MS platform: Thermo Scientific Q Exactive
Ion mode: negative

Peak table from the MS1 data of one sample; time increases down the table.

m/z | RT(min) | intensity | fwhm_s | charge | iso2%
272.035 | 7.16 | 2.3e5 | 6 | - | -
94.965 | 7.17 | 4.9e5 | 25 | - | -
261.055 | 7.17 | 7.0e5 | 7 | 1 | -
322.077 | 7.17 | 6.5e5 | 10 | - | -
157.087 | 7.17 | 4.0e5 | 61 | - | -
305.067 | 7.17 | 3.7e5 | 6 | - | -
293.014 | 7.17 | 2.5e5 | 6 | - | -
151.040 | 7.17 | 2.4e5 | 50 | - | -
111.020 | 7.18 | 5.2e5 | 45 | - | -
121.944 | 7.18 | 2.8e5 | 46 | - | -
150.887 | 7.18 | 2.5e5 | 12 | - | -
258.055 | 7.19 | 1.5e6 | 9 | - | -
116.072 | 7.19 | 9.8e5 | 91 | - | -
99.009 | 7.19 | 9.8e5 | 25 | - | -
119.947 | 7.19 | 7.6e5 | 48 | - | -
224.068 | 7.19 | 6.5e5 | 9 | - | -
273.067 | 7.19 | 6.0e5 | 8 | - | -
191.020 | 7.19 | 5.9e5 | 10 | - | -
215.056 | 7.19 | 5.8e5 | 10 | - | -
214.072 | 7.19 | 5.7e5 | 8 | - | -
74.024 | 7.19 | 3.4e5 | 10 | - | -
234.048 | 7.19 | 3.1e5 | 10 | - | -
175.025 | 7.19 | 2.7e5 | 9 | - | -
148.040 | 7.19 | 2.4e5 | 11 | - | -
210.983 | 7.19 | 9.7e5 | 13 | - | -
221.034 | 7.19 | 8.0e5 | 12 | - | -
228.000 | 7.19 | 7.8e5 | 12 | - | -
173.009 | 7.19 | 7.3e5 | 14 | - | -
273.171 | 7.19 | 5.1e5 | 12 | 1 | -
182.930 | 7.19 | 4.6e5 | 6 | - | -
303.233 | 7.19 | 3.9e5 | 62 | - | -
130.023 | 7.19 | 3.2e5 | 13 | - | -
217.072 | 7.19 | 3.2e5 | 11 | - | -
203.056 | 7.19 | 2.8e5 | 11 | - | -
311.040 | 7.19 | 2.6e5 | 8 | - | -
161.045 | 7.19 | 2.5e5 | 19 | - | -
245.067 | 7.19 | 2.3e5 | 12 | - | -
327.993 | 7.19 | 2.3e5 | 7 | - | -
226.012 | 7.20 | 1.4e6 | 14 | - | -
366.142 | 7.20 | 4.7e5 | 6 | - | -
294.032 | 7.20 | 1.1e6 | 8 | - | -
85.029 | 7.20 | 7.2e5 | 15 | - | -
173.004 | 7.20 | 4.5e5 | 13 | - | -
132.868 | 7.20 | 4.3e5 | 55 | - | -
296.029 | 7.20 | 4.0e5 | 8 | - | -
194.046 | 7.20 | 3.2e5 | 8 | - | -
192.030 | 7.20 | 2.6e5 | 10 | - | -
243.087 | 7.20 | 2.5e5 | 18 | - | -
189.861 | 7.20 | 2.4e5 | 9 | - | -
159.030 | 7.21 | 1.8e6 | 12 | 1 | -
98.967 | 7.21 | 1.7e6 | 22 | - | -
243.160 | 7.21 | 9.4e5 | 22 | 1 | -
209.949 | 7.21 | 6.9e5 | 7 | 1 | -
309.043 | 7.21 | 6.3e5 | 7 | - | -
97.029 | 7.21 | 6.1e5 | 9 | - | -
187.061 | 7.21 | 5.3e5 | 17 | - | -
228.009 | 7.21 | 4.7e5 | 12 | - | -
111.009 | 7.21 | 4.0e5 | 18 | - | -
135.895 | 7.21 | 3.6e5 | 18 | - | -
118.041 | 7.21 | 3.1e5 | 29 | - | -
112.988 | 7.21 | 3.0e5 | 16 | - | -
192.959 | 7.21 | 6.3e5 | 34 | - | -
257.176 | 7.21 | 5.8e5 | 12 | 1 | -
183.061 | 7.21 | 3.5e5 | 26 | - | -
259.155 | 7.22 | 4.6e5 | 12 | - | -
174.017 | 7.22 | 2.8e5 | 9 | - | -
195.030 | 7.22 | 8.6e5 | 22 | - | -
303.083 | 7.22 | 3.2e5 | 12 | - | -
279.233 | 7.23 | 3.8e5 | 63 | 1 | -
90.019 | 7.23 | 3.7e5 | 34 | - | -
632.301 | 7.23 | 3.3e5 | 18 | - | -
268.997 | 7.23 | 2.4e5 | 9 | - | -
307.062 | 7.23 | 2.3e5 | 8 | - | -
74.024 | 7.23 | 3.2e5 | 2 | - | -
171.103 | 7.24 | 4.1e5 | 152 | - | -
246.056 | 7.24 | 3.3e5 | 27 | - | -
253.032 | 7.24 | 3.0e5 | 22 | - | -
243.082 | 7.24 | 2.3e5 | 22 | - | -
136.892 | 7.26 | 9.4e5 | 22 | - | -
131.071 | 7.26 | 2.9e5 | 61 | - | -
105.989 | 7.26 | 1.7e6 | 64 | - | -
236.005 | 7.29 | 4.3e5 | 90 | - | -
255.083 | 7.29 | 2.9e5 | 35 | - | -
144.012 | 7.30 | 1.8e6 | 16 | - | -
256.236 | 7.30 | 6.9e5 | 95 | - | -
281.249 | 7.30 | 4.3e5 | 109 | - | -
136.052 | 7.30 | 2.5e5 | 29 | - | -
329.085 | 7.31 | 1.4e6 | 14 | - | -
266.090 | 7.31 | 2.5e5 | 15 | - | -
132.012 | 7.32 | 1.2e6 | 19 | 1 | -
134.047 | 7.32 | 1.5e6 | 18 | - | -
256.077 | 7.32 | 1.0e6 | 36 | - | -
106.041 | 7.33 | 4.3e5 | 1 | - | -
125.900 | 7.38 | 3.2e5 | 13 | - | -
140.965 | 7.38 | 3.0e5 | 4 | - | -
141.070 | 7.41 | 3.3e5 | 2 | - | -
125.900 | 7.44 | 2.8e5 | 4 | - | -
140.965 | 7.44 | 3.3e5 | 2 | - | -
121.031 | 7.45 | 4.7e5 | 42 | - | -
141.071 | 7.46 | 3.7e5 | 6 | - | -
104.043 | 7.47 | 4.1e5 | 22 | - | -
90.028 | 7.47 | 3.0e5 | 27 | - | -
127.001 | 7.48 | 4.5e5 | 38 | - | -
227.202 | 7.49 | 2.7e5 | 160 | - | -
389.291 | 7.52 | 7.9e5 | 159 | - | -
122.033 | 7.52 | 3.1e5 | 211 | - | -
129.092 | 7.52 | 2.9e5 | 141 | - | -
140.963 | 7.52 | 3.7e5 | 4 | - | -
142.020 | 7.58 | 1.3e6 | 81 | - | -
125.900 | 7.58 | 3.2e5 | 23 | - | -
229.144 | 7.58 | 2.4e5 | 43 | 1 | -
141.071 | 7.61 | 3.8e5 | 5 | - | -
74.025 | 7.61 | 3.2e5 | 22 | - | -
74.024 | 7.63 | 3.0e5 | 2 | - | -
141.070 | 7.66 | 3.7e5 | 8 | - | -
74.025 | 7.66 | 3.5e5 | 4 | - | -
234.976 | 7.67 | 7.0e5 | 45 | 1 | -
140.964 | 7.67 | 3.9e5 | 2 | - | -
223.020 | 7.67 | 4.9e5 | 42 | 1 | -
218.007 | 7.68 | 3.7e5 | 44 | - | -
437.214 | 7.68 | 3.0e5 | 8 | - | -
146.082 | 7.70 | 2.3e5 | 31 | - | -
151.026 | 7.70 | 6.4e5 | 13 | - | -
236.971 | 7.70 | 2.7e5 | 46 | - | -
74.025 | 7.73 | 3.2e5 | 4 | - | -
201.026 | 7.76 | 5.4e5 | 47 | - | -
140.963 | 7.80 | 3.4e5 | 4 | - | -
160.061 | 7.82 | 6.6e5 | 17 | - | -
141.071 | 7.82 | 3.3e5 | 2 | - | -
125.900 | 7.85 | 2.7e5 | 9 | - | -
74.025 | 7.87 | 3.7e5 | 13 | - | -
215.129 | 7.89 | 4.3e5 | 35 | - | -
349.081 | 7.89 | 4.2e5 | 21 | 1 | -
116.035 | 7.90 | 1.4e6 | 24 | - | -
130.051 | 7.90 | 5.0e5 | 54 | - | -
141.070 | 7.92 | 2.9e5 | 5 | - | -
227.056 | 7.96 | 2.4e5 | 15 | - | -
199.098 | 7.97 | 2.3e5 | 21 | - | -
140.963 | 7.97 | 2.5e5 | 13 | - | -
203.056 | 7.98 | 6.7e5 | 18 | 1 | -
216.099 | 7.98 | 5.6e5 | 9 | - | -
99.045 | 7.98 | 4.2e5 | 19 | - | -
125.900 | 7.98 | 2.4e5 | 5 | - | -
201.113 | 7.98 | 1.1e6 | 22 | - | -
213.041 | 7.98 | 2.7e5 | 12 | - | -
229.108 | 7.98 | 2.4e5 | 12 | - | -
157.014 | 7.98 | 2.3e5 | 17 | - | -
273.098 | 7.99 | 2.4e5 | 9 | - | -
197.082 | 7.99 | 2.3e5 | 14 | - | -
146.046 | 7.99 | 3.6e5 | 22 | - | -
155.035 | 7.99 | 2.8e5 | 13 | - | -
187.098 | 8.00 | 8.2e5 | 14 | 1 | -
217.108 | 8.00 | 6.0e5 | 13 | 1 | -
173.082 | 8.00 | 5.8e5 | 17 | 1 | -
171.066 | 8.00 | 3.4e5 | 16 | - | -
159.066 | 8.01 | 1.4e6 | 15 | 1 | -
360.072 | 8.01 | 9.7e5 | 13 | - | -
127.076 | 8.01 | 3.9e5 | 15 | - | -
229.072 | 8.01 | 3.8e5 | 15 | 1 | -
231.124 | 8.01 | 3.7e5 | 17 | - | -
187.025 | 8.01 | 3.5e5 | 12 | - | -
201.077 | 8.01 | 3.2e5 | 17 | - | -
257.067 | 8.01 | 3.2e5 | 12 | - | -
217.072 | 8.01 | 2.9e5 | 14 | - | -
322.069 | 8.01 | 2.6e5 | 12 | - | -
259.073 | 8.01 | 2.4e5 | 10 | - | -
74.025 | 8.01 | 2.4e5 | 7 | - | -
259.082 | 8.01 | 2.4e5 | 13 | - | -
243.087 | 8.01 | 2.3e5 | 20 | - | -
165.019 | 8.01 | 9.5e5 | 15 | 1 | -
201.041 | 8.01 | 5.8e5 | 13 | 1 | -
231.087 | 8.01 | 4.8e5 | 12 | - | -
187.072 | 8.01 | 3.5e5 | 13 | - | -
215.056 | 8.01 | 3.1e5 | 16 | - | -
221.067 | 8.01 | 2.6e5 | 14 | - | -
259.119 | 8.01 | 2.4e5 | 17 | - | -
106.041 | 8.02 | 6.1e5 | 2 | - | -
199.969 | 8.02 | 3.8e5 | 12 | - | -
99.006 | 8.03 | 1.3e6 | 70 | - | -
115.076 | 8.03 | 7.3e5 | 84 | - | -
213.077 | 8.03 | 2.6e5 | 14 | - | -
73.029 | 8.03 | 9.3e5 | 50 | - | -
132.900 | 8.03 | 2.6e5 | 12 | - | -
116.929 | 8.04 | 4.6e5 | 15 | - | -
135.895 | 8.05 | 5.4e5 | 15 | - | -
136.892 | 8.06 | 1.4e6 | 16 | - | -
179.038 | 8.10 | 9.4e5 | 55 | - | -
176.984 | 8.14 | 2.4e5 | 33 | - | -
172.958 | 8.15 | 2.8e5 | 59 | - | -
86.000 | 8.16 | 1.0e6 | 85 | - | -
94.030 | 8.16 | 3.6e5 | 22 | - | -
138.020 | 8.17 | 5.3e5 | 34 | - | -
144.103 | 8.17 | 4.3e5 | 21 | - | -
182.010 | 8.20 | 6.3e5 | 20 | 1 | -
74.025 | 8.21 | 2.6e5 | 4 | - | -
157.123 | 8.23 | 6.5e5 | 351 | - | -
235.954 | 8.23 | 2.6e5 | 48 | - | -
179.038 | 8.23 | 1.0e6 | 11 | - | -
74.024 | 8.24 | 2.3e5 | 1 | - | -
164.004 | 8.26 | 8.2e5 | 2 | - | -
